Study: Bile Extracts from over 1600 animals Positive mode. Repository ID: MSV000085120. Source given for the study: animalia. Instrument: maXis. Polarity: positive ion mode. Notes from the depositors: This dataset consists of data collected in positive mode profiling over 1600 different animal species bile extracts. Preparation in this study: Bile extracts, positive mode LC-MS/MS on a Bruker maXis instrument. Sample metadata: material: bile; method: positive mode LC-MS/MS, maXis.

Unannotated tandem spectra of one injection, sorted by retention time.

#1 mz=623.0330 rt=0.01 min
(125.9897,41), (204.9754,37), (269.9373,49), (274.9311,37), (287.9468,53), (289.9433,75), (290.9244,46), (291.9403,55), (311.9485,45), (329.9597,34), (331.9526,117), (333.9519,50), (351.9601,90), (353.9556,48), (373.9616,41), (391.9789,35), (393.9698,244), (395.9658,46), (411.9787,33), (413.9764,125), (415.9711,153), (416.9570,33), (455.9881,198), (457.9814,72), (475.9952,258), (477.9898,435), (478.9888,58), (540.0062,999), (541.0093,113), (558.0157,317), (559.0334,36), (623.0316,872)

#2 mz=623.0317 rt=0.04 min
(125.9921,38), (248.9793,36), (269.9374,49), (287.9484,51), (289.9438,70), (290.9242,51), (309.9525,34), (311.9471,34), (329.9539,38), (331.9504,119), (333.9513,54), (351.9572,85), (352.9409,50), (353.9545,54), (373.9619,44), (393.9716,217), (395.9646,42), (413.9754,147), (415.9695,130), (455.9889,203), (457.9812,59), (475.9928,250), (477.9056,34), (477.9876,397), (478.9843,37), (540.0055,999), (541.0114,132), (558.0168,326), (559.0249,38), (623.0314,872)

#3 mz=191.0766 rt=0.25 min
(118.0871,999), (119.0834,78), (122.0707,47), (124.0881,42), (130.0832,51), (147.0612,41), (147.1082,53), (148.1089,65), (163.0906,41), (175.1268,71), (177.0641,47)

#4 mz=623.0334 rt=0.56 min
(204.9729,44), (245.9370,44), (267.9400,36), (269.9367,42), (274.9298,45), (287.9520,47), (289.9450,90), (290.9257,52), (291.9391,60), (331.9540,119), (333.9476,47), (349.9631,33), (351.9621,104), (352.9520,42), (353.9538,53), (354.9457,40), (373.9675,61), (393.9680,269), (395.9634,56), (413.9779,172), (415.9697,147), (455.9886,190), (457.9683,44), (475.9962,234), (476.9944,41), (477.9890,409), (478.9916,52), (539.8951,45), (540.0058,927), (541.0121,96), (558.0170,327), (559.0261,38), (623.0315,999)

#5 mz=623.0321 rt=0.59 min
(204.9753,33), (245.9381,35), (247.9328,34), (267.9360,34), (269.9388,59), (287.9433,48), (289.9406,86), (290.9252,37), (291.9409,41), (292.9264,35), (311.9536,46), (329.9507,37), (331.9530,131), (333.9454,38), (349.9592,43), (351.9577,112), (352.9416,44), (353.9589,64), (371.9743,34), (373.9625,47), (391.9695,39), (393.9717,245), (395.9662,36), (411.9773,42), (413.9727,146), (415.9717,183), (455.9897,215), (457.9762,74), (475.9916,265), (477.9897,381), (478.9845,37), (540.0058,999), (541.0067,131), (558.0156,366), (559.0171,37), (623.0321,867)

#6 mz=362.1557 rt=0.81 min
(110.0246,118), (124.0390,109), (130.0505,80), (132.1040,138), (140.0729,72), (141.0996,72), (142.0503,121), (143.0449,198), (148.0609,72), (155.1198,77), (156.1067,86), (157.0592,184), (158.0423,198), (166.0880,266), (168.0252,90), (183.1126,159), (184.1013,68), (185.0554,999), (185.1296,74), (186.0611,177), (187.1074,81), (195.0444,146), (201.1212,424), (203.0681,272), (212.0933,209), (213.0513,95), (229.1101,90), (230.0755,74), (231.0382,79), (231.0633,180), (231.1012,73), (238.1169,95), (247.1304,137), (263.1059,119), (280.1281,71), (298.1407,93)

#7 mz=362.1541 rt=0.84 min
(96.0454,55), (98.0186,57), (110.0261,75), (124.0411,90), (130.0519,103), (132.1017,124), (140.0314,78), (141.1014,128), (142.0471,74), (143.0439,192), (145.0658,56), (155.1052,53), (156.1012,116), (158.0284,109), (159.0762,51), (166.0582,53), (166.0887,177), (167.0462,107), (173.0540,72), (183.1138,223), (185.0556,999), (186.0505,115), (195.0455,51), (201.1222,316), (202.1268,58), (203.0637,301), (209.1367,58), (212.0632,89), (212.0926,229), (213.0596,57), (229.1134,59), (230.0843,65), (231.0609,97), (247.1314,149), (280.1252,58), (298.1443,116)

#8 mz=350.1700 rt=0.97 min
(102.0572,52), (103.0504,63), (110.0612,111), (115.0793,53), (116.0567,97), (116.0731,192), (119.0479,114), (120.0825,113), (126.0541,147), (134.0526,51), (136.0745,999), (137.0771,157), (144.0585,66), (146.0615,64), (148.0609,56), (156.0835,65), (166.0650,58), (170.0580,83), (171.0103,70), (171.0754,85), (173.0676,65), (180.1055,52), (184.0966,58), (189.0853,156), (195.0928,72), (197.1225,205), (199.0830,51), (207.1084,170), (208.1051,101), (227.0427,49), (235.0925,58), (243.1230,57), (247.0845,49), (289.1312,63), (330.1832,52), (348.1776,54)

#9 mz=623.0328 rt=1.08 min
(125.9910,40), (269.9377,54), (274.9302,37), (287.9435,59), (289.9434,68), (290.9258,46), (291.9372,47), (329.9569,44), (331.9524,120), (333.9489,34), (351.9601,95), (353.9538,50), (373.9648,47), (393.9701,220), (395.9664,34), (413.9756,128), (415.9709,137), (416.9657,42), (455.9846,211), (457.9796,68), (475.9926,234), (477.9873,371), (478.9850,58), (540.0052,999), (541.0078,114), (558.0164,334), (559.0186,46), (623.0301,805)

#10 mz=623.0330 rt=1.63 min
(125.9937,42), (204.9757,41), (269.9326,37), (287.9438,56), (289.9413,87), (290.9297,52), (291.9380,52), (309.9481,33), (329.9576,47), (331.9541,135), (333.9477,48), (349.9601,33), (351.9583,86), (352.9469,36), (353.9549,57), (371.9688,40), (373.9569,49), (391.9724,41), (393.9706,238), (395.9655,50), (413.9760,179), (415.9696,152), (455.9875,209), (457.9809,72), (475.9918,264), (477.9890,374), (478.9885,46), (540.0059,999), (541.0103,116), (558.0168,364), (559.0128,41), (623.0328,967)

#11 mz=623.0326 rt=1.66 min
(125.9902,33), (247.9341,34), (269.9354,38), (287.9458,53), (289.9429,75), (290.9265,49), (291.9383,55), (309.9507,34), (311.9533,37), (329.9581,44), (331.9538,114), (333.9420,32), (349.9630,33), (351.9603,97), (352.9455,38), (353.9525,40), (373.9619,43), (391.9719,39), (393.9710,219), (395.9668,41), (413.9759,151), (415.9708,124), (455.9852,228), (457.9830,58), (475.9935,256), (477.9906,447), (478.9906,59), (540.0072,999), (541.0065,109), (558.0200,347), (559.0199,41), (623.0330,887)

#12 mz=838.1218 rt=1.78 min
(144.0807,83), (217.1004,91), (218.0913,999), (219.0934,140), (621.9207,21), (622.0352,228), (622.9855,22), (623.0390,26)
